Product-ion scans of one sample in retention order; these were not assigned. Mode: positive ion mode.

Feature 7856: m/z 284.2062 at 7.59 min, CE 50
m/z  int
50.150  847
78.953  855
99.068  1000
156.869  872

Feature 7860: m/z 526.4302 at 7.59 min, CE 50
m/z  int
56.044  810
94.713  960
102.681  980
123.234  911
143.253  937
153.906  1000

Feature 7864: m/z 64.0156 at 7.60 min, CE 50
m/z  int
63.451  852
63.590  1000

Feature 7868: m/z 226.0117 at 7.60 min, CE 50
m/z  int
53.989  814
60.561  879
82.513  913
87.208  937
158.560  902
216.119  1000

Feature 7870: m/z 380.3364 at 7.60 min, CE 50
m/z  int
62.578  875
72.794  810
121.611  1000
149.967  890
289.001  893

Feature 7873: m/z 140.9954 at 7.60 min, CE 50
m/z  int
50.712  462
58.933  556
61.627  437
89.338  447
117.970  1000
128.486  582

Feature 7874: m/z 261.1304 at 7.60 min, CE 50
m/z  int
94.735  593
261.131  1000

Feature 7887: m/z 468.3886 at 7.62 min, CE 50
m/z  int
52.523  876
88.258  847
88.266  678
131.652  1000
166.782  837

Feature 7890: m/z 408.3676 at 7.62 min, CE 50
m/z  int
55.340  862
55.887  858
58.116  883
97.899  772
103.759  822
106.760  775
155.179  1000
253.384  826

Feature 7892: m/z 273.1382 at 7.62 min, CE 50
m/z  int
79.099  667
87.965  625
139.946  685
180.081  1000
211.795  666
268.167  640

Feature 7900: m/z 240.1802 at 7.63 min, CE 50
m/z  int
62.379  856
63.742  1000
66.291  935
90.611  923
95.150  770
103.039  870
177.499  768

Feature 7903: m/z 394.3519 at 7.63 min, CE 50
m/z  int
60.524  888
86.641  882
88.823  820
152.530  722
165.110  784
206.585  818
228.426  1000
323.258  804
363.732  876

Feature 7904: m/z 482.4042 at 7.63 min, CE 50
m/z  int
78.939  728
89.059  1000
104.000  726
257.036  781

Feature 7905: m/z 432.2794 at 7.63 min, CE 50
m/z  int
62.039  1000
343.241  997
386.760  899
396.195  963

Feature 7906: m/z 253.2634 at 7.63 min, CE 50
m/z  int
60.751  326
72.293  248
85.075  266
121.731  255
241.793  259
253.264  1000

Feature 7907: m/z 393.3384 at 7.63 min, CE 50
m/z  int
81.902  250
250.160  361
251.167  358
322.252  1000

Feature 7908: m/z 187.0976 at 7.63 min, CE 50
m/z  int
76.981  299
88.022  341
100.967  338
118.968  527
119.975  1000
121.158  277
148.833  330

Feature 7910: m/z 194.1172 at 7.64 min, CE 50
m/z  int
58.065  387
107.049  326
135.044  935
194.118  1000

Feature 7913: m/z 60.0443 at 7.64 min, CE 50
m/z  int
42.034  14
43.018  375
44.664  10
53.575  10
60.044  1000

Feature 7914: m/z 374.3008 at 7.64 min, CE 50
m/z  int
64.001  869
72.530  886
95.030  1000
230.615  864
255.333  821

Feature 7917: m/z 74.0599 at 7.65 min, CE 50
m/z  int
46.065  1000
74.060  88

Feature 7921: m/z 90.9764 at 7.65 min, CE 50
m/z  int
124.108  890
203.038  846
386.073  864
433.900  810
888.097  1000
986.950  958

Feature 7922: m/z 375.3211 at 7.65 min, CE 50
m/z  int
59.366  756
63.411  745
67.707  1000
78.494  823
84.732  803
166.688  721
170.966  932
254.891  836

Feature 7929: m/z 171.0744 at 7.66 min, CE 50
m/z  int
46.065  912
55.054  343
72.044  1000
89.071  455
101.069  491
125.070  384
129.064  762

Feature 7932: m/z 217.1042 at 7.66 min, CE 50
m/z  int
49.069  681
80.948  686
84.114  605
91.109  633
124.000  574
217.105  1000

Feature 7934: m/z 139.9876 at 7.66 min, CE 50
m/z  int
47.877  228
54.370  220
79.885  260
116.972  1000

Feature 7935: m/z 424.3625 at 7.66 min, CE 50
m/z  int
100.996  1000
141.524  990

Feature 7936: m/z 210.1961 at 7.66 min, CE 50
m/z  int
85.875  1000
93.385  877

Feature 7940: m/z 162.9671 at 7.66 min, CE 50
m/z  int
40.206  1000

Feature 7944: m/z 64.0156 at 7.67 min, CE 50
m/z  int
47.493  922
48.640  952
51.378  1000

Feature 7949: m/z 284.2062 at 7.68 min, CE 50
m/z  int
91.581  830
95.419  756
97.633  1000

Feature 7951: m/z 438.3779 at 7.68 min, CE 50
m/z  int
63.064  813
80.868  759
89.060  1000
325.025  769
367.018  791

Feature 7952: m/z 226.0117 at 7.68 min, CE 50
m/z  int
58.820  819
69.755  876
70.193  921
78.319  952
82.466  958
86.470  1000
100.742  979
105.318  797

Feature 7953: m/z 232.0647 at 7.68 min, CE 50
m/z  int
64.209  955
65.115  1000
92.165  854
132.027  922
152.614  846

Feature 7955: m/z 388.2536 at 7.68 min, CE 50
m/z  int
69.135  884
98.819  894
109.703  809
203.031  997
226.351  1000

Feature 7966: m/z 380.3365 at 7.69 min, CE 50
m/z  int
68.041  981
94.319  952
101.014  1000
136.799  944
173.708  947
311.228  980

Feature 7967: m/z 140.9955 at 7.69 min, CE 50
m/z  int
89.777  517
112.087  722
117.970  1000

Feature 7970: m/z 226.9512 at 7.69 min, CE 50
m/z  int
119.942  1000
171.972  925

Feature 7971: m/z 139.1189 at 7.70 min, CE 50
m/z  int
70.065  52
92.110  105
94.961  47
98.096  89
111.092  107
121.040  91
121.848  51
139.123  1000

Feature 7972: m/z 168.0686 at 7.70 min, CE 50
m/z  int
72.253  853
150.809  1000
168.071  980

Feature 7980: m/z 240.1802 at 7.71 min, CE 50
m/z  int
95.888  1000
110.935  969
111.017  988
138.165  964

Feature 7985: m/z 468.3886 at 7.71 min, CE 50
m/z  int
112.299  922
140.467  1000
176.626  930
334.274  915
353.264  983
360.373  972

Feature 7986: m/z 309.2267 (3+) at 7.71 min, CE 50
m/z  int
113.267  815
122.851  812
128.077  811
139.083  897
147.173  931
159.918  824
164.134  910
214.597  861
224.441  896
301.006  1000
384.444  814
612.337  805
688.779  830
742.560  816
766.331  820
817.596  805
891.690  827
899.014  832

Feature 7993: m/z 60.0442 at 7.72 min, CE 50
m/z  int
42.034  19
43.018  352
60.044  1000

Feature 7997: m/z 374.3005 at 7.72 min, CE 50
m/z  int
86.769  965
107.644  919
109.835  978
269.967  1000
277.824  930

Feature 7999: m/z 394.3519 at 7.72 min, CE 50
m/z  int
81.079  859
82.597  850
118.158  1000
183.348  812

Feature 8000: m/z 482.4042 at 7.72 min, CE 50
m/z  int
115.518  939
152.777  928
195.555  972
288.735  1000

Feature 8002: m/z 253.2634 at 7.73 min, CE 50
m/z  int
61.135  330
91.140  295
105.151  326
107.832  318
108.062  313
111.774  338
174.634  329
253.263  1000

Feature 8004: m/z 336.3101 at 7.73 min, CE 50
m/z  int
56.212  976
67.143  987
68.668  868
120.267  1000
143.263  902
161.971  875
162.267  979
280.804  974

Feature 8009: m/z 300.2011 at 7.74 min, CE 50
m/z  int
74.946  711
89.060  937
154.224  693
189.985  1000
197.517  703
199.587  844

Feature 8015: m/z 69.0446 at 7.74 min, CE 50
m/z  int
42.926  130
64.649  164
69.045  1000

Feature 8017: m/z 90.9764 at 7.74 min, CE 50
m/z  int
43.566  926
44.993  882
56.046  918
63.426  1000
67.258  931

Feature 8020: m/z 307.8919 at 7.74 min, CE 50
m/z  int
71.722  815
72.864  1000
82.479  764
94.491  919
94.903  908
212.958  798
244.570  854

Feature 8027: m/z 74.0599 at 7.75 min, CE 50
m/z  int
46.065  1000
74.060  62

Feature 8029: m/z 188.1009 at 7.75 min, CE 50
m/z  int
73.634  863
99.677  1000
116.970  925
133.423  877

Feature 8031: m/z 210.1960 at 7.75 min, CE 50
m/z  int
49.016  1000
111.927  786
118.930  688
134.961  691

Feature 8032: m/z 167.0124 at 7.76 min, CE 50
m/z  int
47.706  546
48.175  489
49.827  537
84.960  1000
94.130  566
94.177  534

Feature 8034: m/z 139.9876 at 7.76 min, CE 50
m/z  int
70.165  301
108.767  291
116.972  1000
139.988  400

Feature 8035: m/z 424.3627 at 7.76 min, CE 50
m/z  int
79.222  853
229.731  1000

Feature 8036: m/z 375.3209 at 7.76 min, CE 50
m/z  int
50.381  865
66.061  985
91.152  802
147.054  812
226.477  1000

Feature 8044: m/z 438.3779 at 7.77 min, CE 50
m/z  int
89.060  852
152.919  893
209.070  842
342.936  912
350.791  1000

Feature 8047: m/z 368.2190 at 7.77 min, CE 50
m/z  int
55.954  956
70.045  990
76.940  988
133.072  1000

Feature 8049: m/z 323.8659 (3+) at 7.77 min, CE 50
m/z  int
442.636  951
581.052  1000

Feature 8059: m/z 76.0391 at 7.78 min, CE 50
m/z  int
40.297  675
40.977  542
76.039  1000

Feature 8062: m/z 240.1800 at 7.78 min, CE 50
m/z  int
66.907  1000
67.932  894
70.916  963
77.999  752
80.011  821
84.064  750
87.086  929
92.987  815
97.967  882
108.971  824
114.860  856
132.167  839
137.896  830
141.817  966
163.900  819
165.149  780
177.034  771
178.786  754

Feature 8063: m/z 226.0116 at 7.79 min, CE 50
m/z  int
54.940  1000
56.285  925
90.983  850
200.783  872

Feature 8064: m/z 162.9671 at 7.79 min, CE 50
m/z  int
44.949  1000
86.821  820
110.149  847

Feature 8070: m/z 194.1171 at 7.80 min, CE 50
m/z  int
58.065  316
107.049  243
135.044  1000
194.118  704

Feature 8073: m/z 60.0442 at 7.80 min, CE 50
m/z  int
42.034  22
43.018  351
43.972  9
44.742  11
49.898  10
51.539  10
52.938  10
60.044  1000

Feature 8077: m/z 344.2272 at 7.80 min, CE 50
m/z  int
79.800  752
109.175  879
114.292  889
144.663  890
256.041  926
272.199  1000

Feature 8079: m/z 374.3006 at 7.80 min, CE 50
m/z  int
50.596  913
92.130  1000
176.434  896

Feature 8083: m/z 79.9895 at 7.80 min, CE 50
m/z  int
43.936  1000
63.756  999
66.487  864

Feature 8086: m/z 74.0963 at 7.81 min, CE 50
m/z  int
46.065  113
74.096  1000

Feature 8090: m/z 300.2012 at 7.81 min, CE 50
m/z  int
51.079  811
56.430  845
66.394  902
100.477  855
116.812  1000
128.059  850
211.497  879

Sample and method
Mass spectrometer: Thermo Orbitrap Exploris 240
Run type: blank
Title: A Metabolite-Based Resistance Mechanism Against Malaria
